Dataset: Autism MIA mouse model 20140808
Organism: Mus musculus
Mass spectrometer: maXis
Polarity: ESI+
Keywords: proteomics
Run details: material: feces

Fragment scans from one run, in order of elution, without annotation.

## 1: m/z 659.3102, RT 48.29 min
636.2896;100 / 613.2656;59 / 577.2418;56 / 637.2949;44 / 595.2628;39 / 614.2842;35 / 631.2752;31 / 638.2936;29 / 497.2957;22 / 617.4941;18 / 651.2717;18 / 578.1197;18 / 604.1861;18 / 337.2732;18 / 610.0801;18 / 614.2442;18 / 605.7512;17 / 128.0670;16 / 179.9793;16 / 180.9730;16 / 317.0662;15 / 463.1241;15

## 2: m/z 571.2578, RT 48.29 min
554.2559;100 / 571.2618;95 / 541.7394;90 / 544.1070;86 / 537.7988;72 / 489.8015;70 / 193.8244;69 / 517.7596;68 / 189.1661;64 / 419.3480;64 / 511.0130;64 / 400.0029;63 / 509.9797;63 / 555.1363;63 / 462.8417;62 / 531.8439;62 / 410.3491;59 / 453.8680;56 / 478.9704;56 / 507.1054;56 / 137.0909;54 / 463.2953;54

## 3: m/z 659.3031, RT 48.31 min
636.2892;100 / 631.2814;71 / 637.2888;63 / 613.2789;59 / 497.3082;58 / 638.2824;50 / 616.7975;40 / 633.2868;38 / 136.0638;35 / 562.9688;35 / 578.7603;35 / 305.2777;35 / 375.2986;34 / 485.1565;34 / 577.2483;33 / 601.7251;33 / 429.8243;32 / 656.3100;32 / 247.2468;31 / 534.3342;31 / 477.0878;30 / 525.2108;29

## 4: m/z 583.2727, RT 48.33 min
583.2645;100 / 566.8178;44 / 390.8219;43 / 405.1854;43 / 498.0030;43 / 308.9714;41 / 467.3184;41 / 541.5264;41 / 201.1705;40 / 482.7943;40 / 567.2466;40 / 526.8196;39 / 548.7875;39 / 576.1276;39 / 466.3217;39 / 473.8836;38 / 539.7880;38 / 464.5543;37 / 424.1624;36 / 286.2196;35 / 382.8089;35 / 439.3249;35

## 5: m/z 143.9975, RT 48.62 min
133.9798;100 / 103.9538;99 / 125.9851;88 / 121.9650;84 / 124.9961;70 / 120.9435;57 / 115.0793;56 / 134.9829;56 / 102.0198;50 / 121.0310;49 / 139.0091;43 / 120.0203;41 / 136.0987;41 / 106.9559;39 / 131.9632;37 / 124.9783;35 / 104.0112;34 / 115.9962;19

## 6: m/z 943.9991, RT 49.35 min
943.9894;100 / 696.9122;32 / 848.6876;27 / 723.0954;22 / 535.1777;18 / 854.7075;16 / 893.1607;16 / 939.9678;15 / 585.3129;15 / 155.0634;14 / 897.2658;11

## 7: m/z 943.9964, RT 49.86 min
943.9907;100 / 661.7167;25 / 571.8410;25 / 816.1078;19 / 124.0377;17 / 679.2841;17 / 864.6731;17 / 699.6723;15 / 765.0087;14 / 824.6221;14 / 341.1739;12 / 851.5731;11 / 914.8464;7 / 927.8107;6 / 734.5147;5 / 761.6740;4 / 420.4691;3

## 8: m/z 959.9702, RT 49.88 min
959.9695;100 / 809.1638;11 / 848.6450;11 / 941.5858;11 / 497.3781;10 / 817.0791;10 / 914.0885;10 / 846.5841;9 / 949.9879;9 / 922.6028;9 / 858.1423;8 / 869.1281;7 / 710.6443;7 / 587.8326;7 / 908.6379;6 / 887.5732;6 / 927.5076;6 / 746.6680;5 / 858.0724;5 / 361.7411;4 / 944.6757;4 / 958.4089;4

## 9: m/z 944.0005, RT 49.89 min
943.9986;100 / 901.6625;27 / 493.0815;25 / 809.7068;24 / 198.9630;17 / 453.1485;17 / 841.6447;16 / 659.2942;14 / 874.3297;10 / 761.4651;9 / 494.8492;8 / 761.1964;8 / 754.2669;7 / 78.9775;3
